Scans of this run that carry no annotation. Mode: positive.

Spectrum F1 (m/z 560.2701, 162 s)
70.032 / 9, 120.055 / 15, 141.079 / 26, 169.076 / 38, 170.079 / 5, 190.104 / 4, 217.117 / 9, 245.099 / 100, 246.102 / 14, 298.144 / 4, 316.155 / 8, 392.175 / 9, 560.269 / 9

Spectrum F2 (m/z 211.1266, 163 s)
70.032 / 71, 71.035 / 3, 72.011 / 20, 86.065 / 7, 96.051 / 2, 98.031 / 18, 110.033 / 6, 112.000 / 2, 114.065 / 59, 115.068 / 4, 126.054 / 2, 127.061 / 7, 137.047 / 3, 138.104 / 68, 139.107 / 4, 140.026 / 4, 153.043 / 6, 154.051 / 58, 155.054 / 5, 155.132 / 11, 166.101 / 18, 167.039 / 14, 183.130 / 35, 185.052 / 6, 194.100 / 14, 211.127 / 100

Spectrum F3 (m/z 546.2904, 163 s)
70.032 / 11, 116.044 / 12, 136.051 / 14, 143.094 / 10, 155.060 / 4, 171.092 / 7, 215.122 / 14, 227.087 / 5, 233.113 / 100, 234.116 / 18, 261.110 / 52, 262.112 / 11, 268.152 / 6, 272.147 / 4, 279.121 / 19, 280.124 / 4, 376.179 / 19, 377.183 / 5

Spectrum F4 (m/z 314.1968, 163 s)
70.032 / 12, 72.048 / 3, 84.012 / 4, 84.050 / 5, 86.066 / 28, 98.068 / 21, 110.044 / 8, 112.084 / 33, 116.045 / 6, 118.060 / 3, 120.054 / 13, 129.077 / 6, 130.039 / 5, 141.078 / 5, 141.115 / 11, 144.079 / 4, 155.058 / 3, 155.096 / 100, 156.054 / 4, 156.099 / 7, 157.112 / 19, 159.071 / 4, 166.076 / 4, 169.056 / 3, 169.113 / 19, 186.072 / 4, 197.053 / 4, 197.109 / 8, 198.057 / 5, 201.105 / 47, 202.109 / 4, 203.100 / 5

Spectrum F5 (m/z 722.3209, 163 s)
70.032 / 5, 127.061 / 4, 129.077 / 5, 155.059 / 5, 171.056 / 4, 183.130 / 4, 195.094 / 4, 203.101 / 3, 211.127 / 4, 215.122 / 5, 216.080 / 3, 217.065 / 4, 226.103 / 8, 244.114 / 7, 267.103 / 9, 295.101 / 5, 314.160 / 5, 323.161 / 9, 328.157 / 5, 331.152 / 19, 332.153 / 4, 341.173 / 9, 392.157 / 8, 428.208 / 100, 429.210 / 22, 430.212 / 4, 720.390 / 4, 722.320 / 6

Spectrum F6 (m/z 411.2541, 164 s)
70.032 / 16, 98.067 / 9, 112.085 / 11, 113.044 / 5, 141.115 / 13, 153.080 / 100, 154.083 / 11, 169.113 / 56, 170.116 / 7, 181.077 / 27, 182.080 / 3, 197.110 / 37, 198.114 / 5, 199.089 / 4, 215.122 / 76, 216.125 / 11, 298.165 / 41, 299.168 / 7

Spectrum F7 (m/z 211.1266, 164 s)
70.032 / 53, 72.011 / 11, 86.066 / 9, 98.031 / 46, 110.032 / 6, 114.065 / 41, 125.046 / 3, 127.061 / 9, 138.104 / 74, 139.107 / 4, 153.044 / 8, 154.051 / 50, 155.132 / 12, 166.102 / 6, 167.039 / 8, 167.133 / 5, 183.130 / 36, 185.051 / 4, 194.099 / 9, 195.073 / 10, 209.112 / 4, 211.127 / 100

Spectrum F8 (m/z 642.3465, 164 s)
70.032 / 17, 86.066 / 9, 115.060 / 17, 118.059 / 6, 127.061 / 6, 129.078 / 8, 136.052 / 6, 143.095 / 10, 155.060 / 9, 171.055 / 10, 183.130 / 18, 189.068 / 7, 197.110 / 9, 198.107 / 24, 211.127 / 16, 212.085 / 12, 215.122 / 6, 226.102 / 100, 227.106 / 16, 229.104 / 10, 244.115 / 13, 245.099 / 13, 258.095 / 8, 314.161 / 5, 316.176 / 12, 325.178 / 7, 327.157 / 6, 355.153 / 41, 356.154 / 8, 357.168 / 19, 375.180 / 12, 455.209 / 18, 472.236 / 92, 473.238 / 26, 527.280 / 6, 640.365 / 16

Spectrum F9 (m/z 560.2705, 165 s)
70.032 / 21, 86.066 / 19, 110.044 / 7, 115.059 / 9, 120.054 / 30, 127.062 / 6, 129.078 / 14, 136.051 / 5, 141.078 / 31, 143.058 / 5, 143.095 / 6, 147.053 / 21, 155.060 / 10, 169.076 / 37, 170.079 / 5, 171.056 / 12, 173.108 / 6, 183.129 / 10, 185.144 / 8, 190.104 / 6, 197.109 / 5, 201.106 / 10, 211.127 / 9, 213.142 / 6, 217.116 / 14, 219.117 / 5, 226.103 / 12, 227.088 / 8, 229.138 / 5, 244.115 / 83, 245.099 / 100, 246.102 / 14, 285.144 / 7, 316.155 / 8, 392.175 / 10, 560.273 / 8

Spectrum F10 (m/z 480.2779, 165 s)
70.032 / 19, 84.050 / 5, 86.066 / 12, 110.044 / 8, 116.044 / 6, 120.054 / 17, 127.061 / 19, 129.077 / 12, 133.036 / 4, 136.051 / 6, 155.059 / 100, 156.061 / 10, 169.114 / 6, 183.130 / 59, 184.133 / 10, 189.067 / 4, 197.111 / 5, 211.126 / 16, 215.123 / 5, 217.116 / 4, 224.123 / 4, 226.139 / 6, 229.139 / 5, 240.156 / 18, 241.160 / 4, 244.150 / 12, 251.137 / 5, 252.120 / 24, 253.123 / 5, 268.153 / 6, 304.681 / 4, 337.214 / 48, 338.217 / 11, 365.211 / 17, 366.211 / 5, 480.276 / 4

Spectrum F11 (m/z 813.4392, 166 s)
183.130 / 27, 187.052 / 9, 199.090 / 8, 211.127 / 38, 215.122 / 7, 217.102 / 54, 218.105 / 6, 244.115 / 28, 268.152 / 8, 286.128 / 10, 294.170 / 22, 300.144 / 5, 312.181 / 100, 313.185 / 17, 314.196 / 10, 318.156 / 47, 319.159 / 7, 321.172 / 6, 383.185 / 13, 387.181 / 7, 440.246 / 8, 487.288 / 5, 496.274 / 13, 498.253 / 12, 510.290 / 9, 517.299 / 7, 528.300 / 97, 529.303 / 27, 530.305 / 5, 569.329 / 7, 579.312 / 8, 597.324 / 55, 598.327 / 20, 627.370 / 5, 752.401 / 5, 813.438 / 25

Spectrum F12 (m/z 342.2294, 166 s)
70.032 / 21, 86.066 / 16, 183.129 / 10, 229.139 / 100, 230.142 / 9

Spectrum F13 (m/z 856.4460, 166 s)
155.060 / 8, 186.105 / 8, 214.102 / 5, 230.097 / 6, 244.115 / 6, 247.114 / 4, 256.115 / 4, 284.112 / 58, 285.116 / 9, 300.144 / 3, 369.206 / 20, 370.209 / 4, 397.202 / 56, 398.205 / 11, 468.277 / 7, 496.274 / 29, 497.233 / 6, 497.275 / 8, 610.319 / 12, 611.320 / 4, 625.320 / 4, 643.330 / 100, 644.334 / 33, 645.335 / 7, 709.390 / 8, 710.389 / 4, 852.486 / 4, 853.488 / 10, 854.489 / 3, 856.446 / 23

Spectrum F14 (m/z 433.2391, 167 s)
70.032 / 22, 72.048 / 4, 84.050 / 4, 110.044 / 15, 120.055 / 6, 129.077 / 14, 141.079 / 6, 143.094 / 8, 166.065 / 5, 169.076 / 5, 176.098 / 4, 217.117 / 4, 226.103 / 4, 244.115 / 4, 263.125 / 100, 264.129 / 17, 334.166 / 4

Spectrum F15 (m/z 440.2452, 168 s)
70.032 / 29, 84.050 / 10, 86.066 / 18, 110.043 / 16, 111.064 / 29, 115.060 / 8, 120.055 / 21, 127.061 / 14, 129.078 / 23, 130.025 / 20, 136.052 / 16, 142.099 / 36, 143.095 / 9, 147.053 / 48, 153.116 / 9, 155.059 / 20, 167.133 / 72, 168.135 / 11, 169.113 / 29, 183.094 / 9, 183.130 / 11, 195.130 / 21, 197.109 / 13, 199.126 / 30, 200.125 / 9, 211.127 / 8, 215.122 / 40, 223.128 / 21, 227.087 / 22, 227.123 / 18, 229.138 / 8, 244.114 / 100, 245.116 / 23, 272.146 / 8, 328.178 / 12, 357.173 / 11

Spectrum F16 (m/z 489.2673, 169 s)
70.032 / 29, 86.066 / 11, 98.031 / 6, 116.044 / 33, 120.055 / 5, 126.030 / 6, 136.051 / 77, 137.055 / 8, 169.113 / 3, 183.130 / 66, 184.133 / 9, 185.145 / 6, 201.105 / 5, 211.127 / 69, 212.130 / 10, 217.117 / 5, 233.113 / 100, 234.116 / 18, 244.115 / 4, 245.114 / 23, 246.117 / 4, 261.110 / 51, 262.112 / 9, 263.126 / 27, 264.129 / 3, 279.122 / 41, 280.125 / 8, 374.200 / 16, 375.203 / 4, 376.180 / 17, 377.183 / 4, 392.211 / 3, 489.268 / 13

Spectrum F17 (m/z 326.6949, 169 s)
70.032 / 39, 72.048 / 18, 84.014 / 9, 84.050 / 6, 86.066 / 41, 115.060 / 5, 116.044 / 11, 118.059 / 6, 120.055 / 6, 128.082 / 47, 129.079 / 7, 130.026 / 27, 139.100 / 5, 147.053 / 66, 148.056 / 6, 157.112 / 5, 169.113 / 68, 170.115 / 7, 171.093 / 6, 183.130 / 12, 185.109 / 7, 185.145 / 42, 186.147 / 6, 197.110 / 16, 211.128 / 13, 213.105 / 4, 213.142 / 22, 215.122 / 11, 217.105 / 8, 227.086 / 24, 229.140 / 6, 244.115 / 100, 245.115 / 12, 310.203 / 9, 319.087 / 8, 324.220 / 6

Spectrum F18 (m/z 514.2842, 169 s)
70.032 / 10, 72.048 / 3, 159.055 / 14, 183.130 / 5, 187.052 / 13, 229.139 / 100, 230.142 / 15

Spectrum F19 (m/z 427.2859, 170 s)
70.032 / 25, 72.048 / 7, 86.066 / 13, 116.044 / 11, 155.059 / 3, 169.113 / 39, 170.116 / 4, 183.130 / 29, 184.133 / 3, 185.146 / 13, 197.110 / 17, 211.127 / 35, 212.130 / 3, 215.122 / 100, 216.125 / 12, 310.202 / 6, 312.182 / 3

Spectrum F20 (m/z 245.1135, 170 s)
70.032 / 14, 98.031 / 5, 103.026 / 6, 112.000 / 3, 120.055 / 53, 121.058 / 4, 131.024 / 4, 137.047 / 3, 148.053 / 4, 153.044 / 12, 154.051 / 100, 155.054 / 6, 172.091 / 19, 217.117 / 8, 245.114 / 9

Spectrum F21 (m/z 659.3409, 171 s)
70.032 / 4, 171.092 / 4, 217.117 / 22, 218.120 / 3, 245.099 / 100, 246.103 / 13, 268.153 / 9, 387.232 / 4, 392.175 / 6, 415.228 / 3, 489.231 / 17, 490.234 / 5, 657.324 / 7

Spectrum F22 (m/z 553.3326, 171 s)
70.032 / 9, 86.066 / 4, 167.061 / 7, 183.130 / 15, 184.089 / 9, 195.058 / 8, 211.127 / 16, 212.086 / 40, 213.089 / 5, 229.139 / 100, 230.142 / 15, 239.125 / 5, 245.099 / 3, 267.121 / 7, 307.166 / 3, 308.151 / 7, 309.136 / 17, 310.138 / 4, 325.177 / 21, 326.165 / 9, 343.189 / 12, 423.220 / 4, 440.246 / 20, 441.249 / 6, 553.333 / 26

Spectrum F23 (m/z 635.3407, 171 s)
70.032 / 13, 86.066 / 19, 101.043 / 9, 126.029 / 6, 182.061 / 10, 183.130 / 85, 184.133 / 11, 211.127 / 100, 212.130 / 13, 217.103 / 31, 228.155 / 4, 242.135 / 21, 245.113 / 8, 247.093 / 16, 277.073 / 5, 292.118 / 62, 293.103 / 61, 294.105 / 9, 296.149 / 6, 306.207 / 6, 310.129 / 55, 311.132 / 8, 314.161 / 76, 315.164 / 14, 324.218 / 18, 339.194 / 58, 340.195 / 12, 341.245 / 6, 423.219 / 8, 427.250 / 4, 452.282 / 25, 453.284 / 7, 503.248 / 7, 520.274 / 52, 521.277 / 14, 633.361 / 92

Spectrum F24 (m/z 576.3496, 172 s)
70.032 / 5, 110.044 / 39, 116.044 / 16, 138.042 / 8, 178.114 / 21, 183.130 / 66, 184.133 / 8, 206.111 / 5, 211.127 / 74, 212.131 / 11, 223.140 / 100, 224.142 / 15, 229.139 / 21, 245.100 / 7, 251.136 / 80, 252.139 / 13, 324.218 / 4, 326.198 / 34, 327.201 / 8, 439.288 / 4, 461.283 / 12, 462.287 / 4, 576.349 / 16

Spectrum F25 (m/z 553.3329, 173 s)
70.032 / 25, 86.066 / 15, 116.043 / 7, 120.055 / 8, 129.078 / 11, 136.052 / 12, 155.060 / 10, 167.061 / 11, 169.112 / 10, 171.056 / 7, 183.130 / 32, 184.089 / 10, 189.068 / 6, 195.059 / 8, 197.110 / 10, 201.105 / 6, 211.127 / 31, 212.086 / 41, 213.083 / 7, 215.123 / 9, 226.103 / 12, 227.088 / 6, 229.139 / 100, 230.143 / 14, 231.083 / 7, 243.120 / 8, 244.115 / 20, 245.100 / 19, 267.120 / 8, 308.151 / 9, 309.137 / 16, 325.177 / 22, 326.166 / 9, 343.189 / 13, 440.245 / 16, 553.333 / 22

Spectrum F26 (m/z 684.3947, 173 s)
70.032 / 3, 86.066 / 10, 133.036 / 4, 185.146 / 5, 213.070 / 9, 215.122 / 20, 230.098 / 100, 231.100 / 12, 243.119 / 100, 244.122 / 14, 329.172 / 8, 342.194 / 3, 356.210 / 49, 357.213 / 11, 427.286 / 6, 455.281 / 11, 456.284 / 3

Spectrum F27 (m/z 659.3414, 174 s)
70.032 / 6, 169.077 / 3, 171.092 / 4, 217.117 / 24, 218.120 / 3, 245.099 / 100, 246.103 / 13, 268.152 / 8, 387.233 / 3, 392.175 / 6, 415.228 / 3, 489.230 / 14, 490.233 / 5, 657.323 / 12

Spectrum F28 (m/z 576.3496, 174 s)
70.032 / 10, 86.066 / 7, 110.044 / 38, 116.044 / 16, 120.055 / 10, 130.025 / 5, 138.042 / 8, 147.053 / 26, 178.114 / 21, 183.130 / 66, 184.133 / 10, 191.099 / 11, 201.105 / 3, 206.111 / 6, 211.127 / 77, 212.130 / 12, 219.096 / 15, 223.139 / 100, 224.142 / 16, 227.088 / 8, 229.139 / 13, 234.109 / 3, 244.114 / 95, 245.116 / 12, 251.136 / 80, 252.139 / 12, 279.122 / 4, 324.218 / 3, 326.198 / 36, 327.200 / 8, 357.204 / 4, 376.179 / 4, 439.285 / 4, 461.283 / 13, 462.286 / 4, 576.349 / 16

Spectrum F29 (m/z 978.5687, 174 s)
129.077 / 3, 212.087 / 3, 229.139 / 10, 244.115 / 45, 245.117 / 6, 285.145 / 3, 314.161 / 7, 351.194 / 4, 398.233 / 3, 408.218 / 4, 426.230 / 9, 427.234 / 3, 440.246 / 30, 441.249 / 7, 511.320 / 4, 523.285 / 4, 527.279 / 4, 539.319 / 15, 540.322 / 5, 553.334 / 4, 560.272 / 3, 622.357 / 6, 636.369 / 4, 638.352 / 3, 707.448 / 5, 735.443 / 32, 736.447 / 11, 737.452 / 4, 753.418 / 16, 754.421 / 6, 755.399 / 4, 865.483 / 3, 975.480 / 4, 976.481 / 4, 976.560 / 9, 978.568 / 100

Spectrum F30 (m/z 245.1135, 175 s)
70.032 / 14, 98.031 / 24, 103.026 / 10, 120.055 / 91, 121.058 / 6, 137.047 / 3, 153.043 / 13, 154.051 / 100, 155.054 / 6, 172.091 / 17, 217.117 / 8, 245.113 / 9

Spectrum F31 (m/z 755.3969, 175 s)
70.032 / 4, 86.066 / 6, 167.061 / 7, 184.088 / 11, 195.058 / 5, 201.105 / 3, 203.049 / 4, 212.086 / 70, 213.089 / 8, 226.103 / 4, 229.139 / 100, 230.142 / 13, 244.115 / 20, 309.138 / 6, 316.140 / 8, 325.178 / 3, 326.162 / 4, 343.188 / 9, 413.197 / 6, 423.219 / 5, 440.245 / 83, 441.248 / 21, 482.221 / 3, 510.217 / 4, 527.243 / 9, 528.246 / 3, 553.333 / 4, 755.395 / 9

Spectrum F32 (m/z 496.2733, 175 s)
70.032 / 37, 86.066 / 4, 115.060 / 4, 120.055 / 5, 129.078 / 3, 136.052 / 4, 141.041 / 3, 155.059 / 4, 169.040 / 7, 183.057 / 21, 183.130 / 100, 184.133 / 14, 189.047 / 3, 211.126 / 9, 231.155 / 4, 238.104 / 13, 263.125 / 7, 266.100 / 91, 267.103 / 18, 328.213 / 5, 351.194 / 89, 352.197 / 23, 379.189 / 8

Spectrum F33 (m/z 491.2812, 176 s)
70.032 / 13, 116.044 / 6, 120.055 / 20, 129.077 / 4, 136.051 / 7, 154.052 / 5, 155.059 / 3, 169.113 / 10, 183.130 / 10, 199.089 / 5, 217.117 / 10, 227.086 / 7, 229.103 / 3, 229.139 / 8, 245.114 / 100, 246.117 / 14, 266.100 / 8, 344.172 / 5, 351.194 / 5, 428.255 / 5

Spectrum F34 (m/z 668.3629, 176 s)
70.032 / 6, 167.061 / 8, 184.089 / 12, 195.058 / 7, 201.106 / 10, 212.086 / 54, 213.088 / 6, 229.104 / 3, 229.139 / 100, 230.142 / 13, 264.121 / 3, 309.137 / 7, 326.162 / 6, 343.189 / 8, 423.219 / 4, 440.246 / 40, 441.249 / 11

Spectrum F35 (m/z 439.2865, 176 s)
70.032 / 16, 86.066 / 9, 98.031 / 8, 126.030 / 9, 183.130 / 23, 195.094 / 4, 211.127 / 14, 229.139 / 100, 230.142 / 14, 326.198 / 69, 327.200 / 14

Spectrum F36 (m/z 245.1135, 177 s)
70.032 / 14, 98.031 / 26, 103.026 / 10, 112.000 / 3, 120.055 / 95, 121.058 / 6, 126.054 / 4, 153.043 / 12, 154.051 / 100, 155.055 / 6, 172.092 / 18, 217.117 / 6, 245.114 / 7

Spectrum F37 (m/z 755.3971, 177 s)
70.032 / 15, 86.066 / 17, 155.059 / 11, 156.116 / 22, 171.056 / 15, 183.129 / 14, 184.088 / 13, 197.111 / 11, 211.127 / 13, 212.085 / 74, 215.122 / 15, 226.102 / 15, 229.139 / 100, 230.098 / 35, 230.142 / 17, 243.119 / 44, 244.115 / 68, 245.115 / 14, 284.112 / 10, 301.140 / 58, 302.136 / 11, 313.165 / 48, 314.164 / 19, 315.145 / 13, 356.210 / 24, 426.254 / 57, 427.257 / 14, 428.239 / 12, 440.245 / 78, 441.247 / 18, 525.325 / 29, 526.327 / 10, 527.243 / 11, 539.318 / 11, 753.454 / 16, 755.404 / 14

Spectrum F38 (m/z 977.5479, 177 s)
155.059 / 1, 169.114 / 1, 171.056 / 1, 175.098 / 2, 211.127 / 1, 212.086 / 2, 217.113 / 1, 226.103 / 1, 229.138 / 4, 244.114 / 3, 245.114 / 1, 286.130 / 1, 314.160 / 3, 325.179 / 1, 326.196 / 4, 341.174 / 1, 354.204 / 2, 411.230 / 2, 428.211 / 1, 428.255 / 1, 437.201 / 1, 439.287 / 1, 440.246 / 6, 441.243 / 1, 524.313 / 1, 638.352 / 1, 652.338 / 1, 668.367 / 2, 669.364 / 1, 737.467 / 2, 753.417 / 5, 754.422 / 2, 974.480 / 2, 975.489 / 1, 975.545 / 1, 977.549 / 100

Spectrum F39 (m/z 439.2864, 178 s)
70.032 / 21, 86.066 / 10, 98.031 / 8, 126.030 / 10, 183.130 / 34, 184.133 / 4, 195.095 / 4, 211.127 / 20, 229.139 / 100, 230.142 / 15, 326.198 / 69, 327.201 / 15

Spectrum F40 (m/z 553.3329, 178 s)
70.032 / 4, 126.030 / 4, 155.096 / 4, 183.093 / 4, 195.094 / 4, 200.121 / 24, 201.124 / 3, 228.118 / 6, 229.139 / 78, 230.142 / 11, 325.177 / 3, 326.198 / 100, 327.201 / 23

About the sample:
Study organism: Skin microbe isolates
Mass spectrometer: impact HD
Extract: SPE HLB, 100% MeOH elution
Setting: human skin isolate
Medium: TSB
Material: culture extract of skin isolate
Study: Human Skin Microbiome Isolates
Keywords: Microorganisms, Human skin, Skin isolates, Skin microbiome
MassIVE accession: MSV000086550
